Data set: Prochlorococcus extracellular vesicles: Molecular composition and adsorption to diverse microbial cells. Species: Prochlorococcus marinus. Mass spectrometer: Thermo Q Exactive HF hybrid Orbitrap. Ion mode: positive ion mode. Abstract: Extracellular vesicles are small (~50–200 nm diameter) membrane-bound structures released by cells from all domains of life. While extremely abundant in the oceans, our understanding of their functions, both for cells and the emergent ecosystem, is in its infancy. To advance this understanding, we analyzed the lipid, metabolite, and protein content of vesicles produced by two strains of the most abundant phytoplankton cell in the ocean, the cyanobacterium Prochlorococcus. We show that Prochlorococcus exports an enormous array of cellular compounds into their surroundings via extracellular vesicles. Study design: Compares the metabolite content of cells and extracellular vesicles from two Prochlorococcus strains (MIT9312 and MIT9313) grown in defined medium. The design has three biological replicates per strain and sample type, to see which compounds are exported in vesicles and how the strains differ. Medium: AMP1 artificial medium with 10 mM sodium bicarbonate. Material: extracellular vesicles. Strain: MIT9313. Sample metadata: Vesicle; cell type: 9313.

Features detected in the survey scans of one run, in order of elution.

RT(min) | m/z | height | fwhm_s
7.78 | 87.094 | 2.5e5 | 22
7.78 | 532.204 | 8.3e4 | 84
7.78 | 196.108 | 5.8e4 | 267
7.78 | 194.104 | 5.7e4 | 110
7.78 | 225.029 | 4.3e4 | 25
7.78 | 220.925 | 3.9e4 | 59
7.80 | 250.051 | 3.0e5 | 251
7.80 | 165.071 | 1.8e5 | 65
7.80 | 587.453 | 1.7e5 | 183
7.80 | 463.163 | 1.1e5 | 22
7.80 | 180.113 | 7.3e4 | 105
7.80 | 319.055 | 7.0e4 | 25
7.80 | 186.944 | 6.8e4 | 12
7.80 | 116.071 | 6.2e4 | 175
7.80 | 166.071 | 5.7e4 | 75
7.80 | 245.150 | 5.5e4 | 52
7.80 | 191.111 | 4.8e4 | 21
7.80 | 143.067 | 4.3e4 | 19
7.80 | 90.055 | 4.2e4 | 12
7.80 | 256.059 | 4.1e4 | 15
7.80 | 318.112 | 4.1e4 | 10
7.80 | 144.081 | 4.1e4 | 15
7.81 | 122.007 | 9.6e4 | 34
7.81 | 450.151 | 6.8e4 | 103
7.81 | 120.056 | 5.5e4 | 114
7.83 | 209.052 | 1.2e5 | 50
7.83 | 139.050 | 1.1e5 | 59
7.83 | 274.057 | 1.1e5 | 25
7.83 | 163.033 | 9.6e4 | 40
7.83 | 388.254 | 4.1e4 | 14
7.84 | 183.073 | 8.1e4 | 57
7.84 | 153.113 | 5.9e4 | 184
7.86 | 120.091 | 6.0e4 | 96
7.86 | 183.113 | 4.9e4 | 28
7.86 | 197.008 | 4.8e4 | 33
7.86 | 137.984 | 4.2e4 | 14
7.88 | 131.118 | 3.8e5 | 226
7.88 | 113.091 | 2.2e5 | 142
7.88 | 124.041 | 2.2e5 | 70
7.88 | 275.091 | 2.1e5 | 122
7.88 | 131.126 | 1.4e5 | 184
7.88 | 98.080 | 1.3e5 | 120
7.88 | 105.066 | 6.8e4 | 97
7.88 | 103.098 | 6.0e4 | 32
7.88 | 291.069 | 4.4e4 | 17
7.88 | 323.057 | 4.1e4 | 19
7.88 | 113.084 | 3.9e4 | 10
7.89 | 176.093 | 1.7e5 | 105
7.89 | 181.031 | 9.0e4 | 37
7.89 | 82.014 | 6.3e4 | 79
7.89 | 181.040 | 4.0e4 | 11
7.91 | 165.062 | 2.0e5 | 87
7.91 | 381.110 | 1.4e5 | 117
7.91 | 173.082 | 4.3e4 | 61
7.92 | 180.044 | 4.4e5 | 69
7.92 | 192.062 | 1.6e5 | 111
7.92 | 182.078 | 7.1e4 | 67
7.92 | 97.992 | 7.0e4 | 66
7.92 | 106.065 | 4.1e4 | 19
7.92 | 166.086 | 4.0e4 | 10
7.92 | 199.041 | 4.0e4 | 16
7.92 | 198.112 | 3.9e4 | 22
7.94 | 179.054 | 9.3e4 | 66
7.94 | 183.088 | 4.5e4 | 19
7.94 | 98.097 | 4.3e4 | 26
7.94 | 84.081 | 4.0e4 | 15
7.95 | 178.098 | 7.7e4 | 102
7.95 | 123.075 | 6.2e4 | 116
7.97 | 141.051 | 2.3e5 | 89
7.97 | 199.119 | 4.9e4 | 52
7.99 | 151.035 | 2.0e5 | 93
7.99 | 180.999 | 5.0e4 | 8
8.00 | 146.093 | 6.4e4 | 96
8.02 | 156.042 | 2.6e5 | 80
8.02 | 201.039 | 9.4e4 | 26
8.02 | 292.023 | 6.3e4 | 28
8.02 | 168.088 | 5.2e4 | 13
8.02 | 259.255 | 4.8e4 | 20
8.02 | 143.048 | 4.3e4 | 62
8.02 | 158.118 | 4.1e4 | 10
8.03 | 367.094 | 2.7e5 | 93
8.03 | 108.056 | 7.4e4 | 145
8.03 | 335.978 | 5.5e4 | 41
8.03 | 203.036 | 5.2e4 | 17
8.03 | 351.991 | 4.0e4 | 8
8.05 | 224.128 | 2.7e5 | 179
8.05 | 221.128 | 1.8e5 | 87
8.05 | 292.035 | 1.6e5 | 25
8.05 | 235.143 | 1.4e5 | 29
8.05 | 223.192 | 1.3e5 | 131
8.05 | 166.107 | 1.2e5 | 21
8.05 | 140.682 | 9.7e4 | 21
8.05 | 273.148 | 9.0e4 | 24
8.05 | 126.077 | 6.6e4 | 153
8.05 | 187.098 | 6.5e4 | 14
8.05 | 349.994 | 5.9e4 | 21
8.05 | 128.118 | 5.3e4 | 114
8.06 | 319.193 | 9.9e4 | 22
8.06 | 82.946 | 9.4e4 | 30
8.06 | 141.547 | 9.0e4 | 31
